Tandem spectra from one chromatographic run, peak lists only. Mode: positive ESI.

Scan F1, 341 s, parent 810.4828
# ≤ 10 %
808.0522 808.0121 751.4956 725.5737 627.5356 627.4878 621.4918 508.3831 186.0781 185.0726
# 10–50 %
808.5176 792.5929 693.4492 625.5225 569.4536 184.0726
# > 50 %
810.4791 752.5197

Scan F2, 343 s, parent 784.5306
# ≤ 10 %
766.5720 726.5560 643.5199 625.5287 601.5291 467.2526 146.9804
# 10–50 %
766.5401 725.4647 643.4648 601.4771 599.5090 186.0774 185.0764
# > 50 %
219.1734 184.0730

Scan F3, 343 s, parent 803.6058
# ≤ 10 %
800.9489 786.5340 743.4652 598.4892 221.1805 184.0726 146.9812
# 10–50 %
619.4695 220.1772 219.1740
# > 50 %
744.4669 620.4734

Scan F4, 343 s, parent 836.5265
# ≤ 10 %
833.8915 833.8170 777.5341 777.4735 776.5031 754.5258 653.5636 653.5239 653.5125 653.4996 595.4686
# 10–50 %
818.6033 777.5029 719.4627 695.4991 651.5302 184.0724
# > 50 %
778.5389

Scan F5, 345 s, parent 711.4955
# ≤ 10 %
709.2554 651.4941 146.9817 59.0630
# > 50 %
652.4669 528.4739

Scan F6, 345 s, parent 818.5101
# ≤ 10 %
756.5543 745.4613 744.4551 689.3943 635.4478 633.3427 516.3074 457.2289 435.1930 235.1690 220.1779 184.0731 180.1098 179.1058 162.9550
# 10–50 %
759.4373 219.1739
# > 50 %
818.5192

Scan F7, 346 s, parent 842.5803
# ≤ 10 %
839.9189 824.6141 824.5231 783.5115 783.4843 783.4395 770.5665 659.4989 565.5144 516.3054 457.2369 198.0886 184.0719 87.1005 86.0969 59.0622
# 10–50 %
771.5731
# > 50 %
842.5825

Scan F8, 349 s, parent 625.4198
# ≤ 10 %
569.3546 341.3091 275.0632 231.0754 175.0143
# > 50 %
625.4224 387.1935 331.1302

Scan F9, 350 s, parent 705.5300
# ≤ 10 %
703.3146 687.5707 124.9990
# 10–50 %
186.0771 185.0756
# > 50 %
184.0726

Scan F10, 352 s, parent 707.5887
# ≤ 10 %
705.3288 689.5753 188.0800 187.0799 127.0063
# 10–50 %
186.0773 185.0756 184.0730
# > 50 %
707.5872

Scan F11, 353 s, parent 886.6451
# ≤ 10 %
883.7861 685.5598 367.1376
# 10–50 %
703.5734 184.0729
# > 50 %
886.6403

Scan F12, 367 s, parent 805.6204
# ≤ 10 %
803.9752 802.9708 782.5710 745.4792 621.4857 600.5070 146.9811
# 10–50 %
746.4819 622.4897
# > 50 %
805.6177 184.0727

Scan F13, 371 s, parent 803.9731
# ≤ 10 %
801.9572 784.5764 783.5737 782.5666 732.6067 599.5022 198.0871 185.0764 146.9806
# 10–50 %
184.0720 86.0969
# > 50 %
745.4756 621.4849

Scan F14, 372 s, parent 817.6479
# ≤ 10 %
807.5794 805.5596 804.5497 769.4797 759.5782 758.4815 746.5692 645.4891 634.4893 623.4971 496.3395 198.0876 185.0756 124.9990 86.0968
# 10–50 %
806.5701 184.0724
# > 50 %
817.6417

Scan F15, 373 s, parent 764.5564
# 10–50 %
184.0728
# > 50 %
764.5494 623.5040 579.5352

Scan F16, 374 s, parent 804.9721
# ≤ 10 %
802.9908 802.9604 600.5059 599.5057 489.2340 313.2744 146.9811 86.0968
# 10–50 %
184.0723
# > 50 %
746.4821 745.4768 622.4885 621.4846

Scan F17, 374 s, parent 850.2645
# ≤ 10 %
519.1411 503.1161 503.0987 359.0268 185.0760 146.9804 73.0498
# 10–50 %
622.4883 621.4807 445.1217 429.0898 371.1017 355.0685 341.0204 281.0558 184.0715
# > 50 %
850.2595

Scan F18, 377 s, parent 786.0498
# ≤ 10 %
187.0798 124.9995
# 10–50 %
186.0769 185.0754
# > 50 %
184.0723

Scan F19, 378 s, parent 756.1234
# ≤ 10 %
185.0760
# > 50 %
184.0725

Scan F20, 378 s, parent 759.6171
# ≤ 10 %
497.3425 184.9557 124.9993 86.0970
# 10–50 %
757.1307 185.0741
# > 50 %
184.0719

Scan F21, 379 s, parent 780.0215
# ≤ 10 %
778.0396 759.5679 758.5684 465.2369
# 10–50 %
575.5023 184.0722 146.9812
# > 50 %
721.4766 597.4847

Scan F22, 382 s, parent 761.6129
# ≤ 10 %
759.1254 187.0803 124.9997
# 10–50 %
186.0777 185.0764
# > 50 %
184.0735

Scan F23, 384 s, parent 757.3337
# ≤ 10 %
185.0769
# > 50 %
184.0731

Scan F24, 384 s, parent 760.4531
# ≤ 10 %
758.1265 125.0000
# 10–50 %
186.0778
# > 50 %
185.0762 184.0733

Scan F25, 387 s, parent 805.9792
# ≤ 10 %
803.9772 803.9494 745.0944 146.9815 124.9994 86.0982
# 10–50 %
601.5197
# > 50 %
747.4943 623.5019 184.0731

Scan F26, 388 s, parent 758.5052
# ≤ 10 %
496.3402 124.9997 86.0977
# 10–50 %
756.1297
# > 50 %
184.0729

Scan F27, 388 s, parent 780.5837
# ≤ 10 %
758.5665 639.5247 581.5406
# 10–50 %
575.5036 146.9809
# > 50 %
721.4775 597.4852 184.0725

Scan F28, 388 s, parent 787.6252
# ≤ 10 %
785.0583 187.0797 124.9997
# 10–50 %
186.0774 185.0761
# > 50 %
184.0733

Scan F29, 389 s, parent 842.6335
# ≤ 10 %
834.5894 759.5716 659.5010
# 10–50 %
783.4960 184.0728
# > 50 %
784.5862

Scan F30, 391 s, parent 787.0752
# ≤ 10 %
187.0797 124.9987
# 10–50 %
186.0771 185.0756
# > 50 %
184.0729

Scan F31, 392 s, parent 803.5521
# ≤ 10 %
800.9389 763.4664 690.2865 675.9438 675.4404 664.2612 650.4282 640.2616 601.5155 529.3470 504.3459 503.3037 502.3255 479.3325 478.3271 184.0724
# 10–50 %
528.3437
# > 50 %
803.5572

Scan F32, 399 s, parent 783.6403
# ≤ 10 %
781.0532
# 10–50 %
185.0756
# > 50 %
184.0730

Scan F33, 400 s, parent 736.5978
# ≤ 10 %
734.2009 124.9992
# 10–50 %
186.0774 185.0762
# > 50 %
184.0733

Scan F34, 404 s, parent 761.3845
# ≤ 10 %
497.3443 184.9579 125.0002 86.0978
# 10–50 %
759.1409 185.0752
# > 50 %
184.0732

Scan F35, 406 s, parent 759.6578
# ≤ 10 %
758.1422 757.1268 186.0777 124.9995
# 10–50 %
185.0762
# > 50 %
184.0735

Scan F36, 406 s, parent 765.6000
# ≤ 10 %
763.1494 706.4761 624.5082 579.5357 577.5157 387.2810 188.0829 187.0804 186.0780 185.0761
# 10–50 %
580.5378 184.0733
# > 50 %
765.6004

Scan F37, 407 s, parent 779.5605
# ≤ 10 %
739.4615 666.2812 651.9445 651.4373 638.5526 638.4321 596.5389 578.5185 577.5197 523.3209 505.3507 479.3336 445.2713 184.0732
# 10–50 %
720.5305 504.3450 478.3300
# > 50 %
779.5597

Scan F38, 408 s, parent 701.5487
# ≤ 10 %
683.5171 461.2832 460.2844 439.3016 279.2705 267.2865 266.2847 184.0725
# 10–50 %
560.5115 365.2628 364.2610
# > 50 %
338.2768 337.2738

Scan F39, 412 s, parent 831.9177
# ≤ 10 %
829.8953 772.5610 648.5682 627.5324 184.0721 146.9808
# > 50 %
773.5084 649.5164

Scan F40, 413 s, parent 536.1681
# ≤ 10 %
359.0300 344.9800 265.0203 223.0634 221.0826 207.0301 149.0451 73.0475
# 10–50 %
519.1395 503.1069 415.0357 341.0193 326.9645 299.0618 147.0665
# > 50 %
536.1642 281.0504

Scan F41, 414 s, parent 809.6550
# ≤ 10 %
791.6455 750.5139 626.5206 625.5173 604.5372 146.9812 124.9998
# 10–50 %
184.0733
# > 50 %
809.6470

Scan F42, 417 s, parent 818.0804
# ≤ 10 %
815.9650 759.5282 675.9393 664.2704 635.5495 633.5713 627.5232 526.3296 524.3749 507.3664 506.3612 503.3333 502.3293 124.9987
# 10–50 %
810.5985 677.5471 184.0729
# > 50 %
818.0754

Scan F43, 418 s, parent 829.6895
# ≤ 10 %
827.0009 811.6659 573.4315 465.3412
# 10–50 %
184.0724
# > 50 %
829.6775

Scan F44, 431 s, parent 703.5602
# ≤ 10 %
701.2702 463.3003 393.2985 312.2605 311.2587 280.2709 125.1373
# 10–50 %
562.5248 391.2794 390.2758 365.2642 364.2593 314.2794 313.2739
# > 50 %
340.2906 339.2878 184.0727

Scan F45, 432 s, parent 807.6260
# ≤ 10 %
805.0360 184.0726
# 10–50 %
748.5609 624.5688
# > 50 %
807.6353

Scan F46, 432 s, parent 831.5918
# ≤ 10 %
828.9277 773.6061 772.5558 772.5258 760.6229 748.5667 689.4525 648.5625 648.5062 629.5624 624.5741 528.3458 507.3501 506.3617 198.0872 184.0732 86.0972
# > 50 %
831.5916

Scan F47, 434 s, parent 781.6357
# ≤ 10 %
779.0978
# > 50 %
722.5472 598.5538

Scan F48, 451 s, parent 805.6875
# ≤ 10 %
803.0608 776.5974 776.1039 746.6021 746.4846 622.6104 622.4882 616.6024 598.5929 572.5787 504.3508
# 10–50 %
184.0725
# > 50 %
805.6770

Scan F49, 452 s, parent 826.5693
# ≤ 10 %
823.9893 808.6757 767.5695 643.5825
# 10–50 %
826.5707 767.5012 185.0760
# > 50 %
184.0727

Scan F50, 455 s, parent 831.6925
# ≤ 10 %
829.0082 813.6875 773.6523 772.5652 772.5358 772.5004 648.5048 185.0756
# 10–50 %
184.0731
# > 50 %
831.6946

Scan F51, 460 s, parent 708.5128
# ≤ 10 %
690.5980 667.2299 665.5098 575.5018 551.3622 549.4808 497.2598 439.1953 311.2950
# 10–50 %
607.3912 551.3261 495.2644
# > 50 %
708.5119 663.4523

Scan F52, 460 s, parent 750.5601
# ≤ 10 %
748.1902 185.0761 184.0720
# 10–50 %
88.1124
# > 50 %
750.5591

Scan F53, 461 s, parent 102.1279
# ≤ 10 %
74.0985
# 10–50 %
60.0828 58.0675
# > 50 %
102.1291 60.0471

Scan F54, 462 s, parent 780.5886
# ≤ 10 %
762.5822 721.4799 639.5690 597.4874 575.5013 512.3132 466.3304 294.3158 184.0729 146.9824
# 10–50 %
392.2929 389.3053
# > 50 %
780.5802

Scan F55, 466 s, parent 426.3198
# ≤ 10 %
417.8153 417.2714 404.3204 374.3748 274.2560 265.2714 240.0289 222.0186 198.9666 184.0717 180.9568 136.9316 118.9184 86.0986
# 10–50 %
417.3144 264.2681 162.9454
# > 50 %
426.3188

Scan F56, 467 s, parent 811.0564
# ≤ 10 %
809.0488 787.6703 752.5268 628.5345 605.6120 587.5914 586.5844 185.0786 146.9813 86.0968
# 10–50 %
750.5750 628.5923
# > 50 %
752.5853 751.5800 627.5869 626.5823 184.0723

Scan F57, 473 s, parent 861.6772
# ≤ 10 %
836.6750 835.6682 831.6417 810.6618 802.5482 776.5875 184.0741
# 10–50 %
802.6094 678.6166
# > 50 %
861.6820

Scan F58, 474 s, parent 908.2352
# ≤ 10 %
905.7040 835.6506 823.6579 678.6025 430.3408 341.0167 297.0813 281.0537 223.0625 184.0712
# 10–50 %
848.6350 490.3567 445.1186 429.0897 371.1002 355.0700
# > 50 %
908.2411 850.6683

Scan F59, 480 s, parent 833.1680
# ≤ 10 %
804.1290 803.6253 774.6329 626.6231 613.6092
# 10–50 %
774.5781 774.5095 650.5821 650.5165
# > 50 %
833.1591 184.0726

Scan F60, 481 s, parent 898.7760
# ≤ 10 %
895.7714 693.6199 86.0974
# 10–50 %
715.6004
# > 50 %
898.7723 839.5933

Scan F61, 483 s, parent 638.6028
# ≤ 10 %
621.5461 265.2523
# > 50 %
603.5352 339.2896

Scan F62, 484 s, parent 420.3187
# ≤ 10 %
411.8164 409.9885 392.3175 355.0878 343.0486 322.3440 313.0002 264.2672 250.2522 240.0313 222.0172 184.0720 180.9557 171.1371 149.0231
# 10–50 %
411.3120 162.9464
# > 50 %
420.3187

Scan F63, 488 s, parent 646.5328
# ≤ 10 %
643.5239 610.5901 598.5877 282.2798 280.2626 250.2530
# 10–50 %
264.2677 262.2523
# > 50 %
646.5361 628.6017

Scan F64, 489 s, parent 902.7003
# ≤ 10 %
867.7075 849.7148 843.5963 821.6663 820.6606 743.5805 613.4796 573.4858 489.3574
# 10–50 %
184.0728
# > 50 %
902.7007

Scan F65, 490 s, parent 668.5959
# ≤ 10 %
666.4955 666.4562 632.6331 368.3876 318.2974 312.2940 311.2929 300.2892 283.2623 282.2784 264.2673
# 10–50 %
650.6425
# > 50 %
668.5944

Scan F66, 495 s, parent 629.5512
# ≤ 10 %
611.5945 468.4118 467.4089 440.3829 439.3747 411.3470 384.3186 383.3148 356.2871 355.2786 339.2881 293.2117 281.2692 263.2541 262.2523 109.1035
# 10–50 %
412.3486
# > 50 %
629.5489

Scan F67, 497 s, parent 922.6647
# ≤ 10 %
905.7053 863.6199 863.5922 862.6486 840.6896 838.6865 781.6298 779.6286 778.6076 757.5671 739.6012 654.6188 605.4716 184.0730
# 10–50 %
837.6845
# > 50 %
922.6659

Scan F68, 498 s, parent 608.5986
# ≤ 10 %
590.6244 250.2462
# 10–50 %
572.5758 254.2462
# > 50 %
590.5928 236.2362

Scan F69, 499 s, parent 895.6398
# ≤ 10 %
892.7659 889.6397 877.7416 837.7364 804.6227 680.6302 654.6155 264.0474 262.0530 184.0728 86.0972
# 10–50 %
837.6822 778.6111
# > 50 %
895.6425

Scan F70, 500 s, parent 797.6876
# ≤ 10 %
795.0997 779.6525 738.6148 738.5638 738.4546 656.6185 635.6452 617.6339 614.6247 597.4920 266.2737 265.2729 264.2670 185.0752 124.9978 86.0980
# 10–50 %
184.0725
# > 50 %
797.6926

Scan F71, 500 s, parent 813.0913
# ≤ 10 %
651.6487 650.6443 617.6417 615.6246 614.6245 603.6247 282.2769 265.2721
# 10–50 %
794.6876 633.6371 632.6349 264.2675
# > 50 %
795.6910 184.0726

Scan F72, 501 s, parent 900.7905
# ≤ 10 %
840.6915 837.6813 829.7170 778.6033 717.6150 695.6346 654.6132 629.4824 603.4614 573.4890 198.0883 184.0730 86.0973
# 10–50 %
841.6086
# > 50 %
900.7890

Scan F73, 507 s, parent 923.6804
# ≤ 10 %
920.7325 864.6030 863.5513 851.6916 837.6808 835.6226 793.6050 779.6082 740.6096 667.4612 655.6348 645.5444 644.5981 301.1416 184.0710
# 10–50 %
838.6885 645.5964
# > 50 %
923.6852

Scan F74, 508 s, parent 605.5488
# ≤ 10 %
603.6461 575.5967 340.3584 283.2824 282.2791 267.2682 253.2716 252.2687 251.2561 250.2528 237.2397 236.2369 135.1167 95.0858
# 10–50 %
587.5965 265.2718 264.2686
# > 50 %
605.5570

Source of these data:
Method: QTOF positive mode
Run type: pooled QC
Title: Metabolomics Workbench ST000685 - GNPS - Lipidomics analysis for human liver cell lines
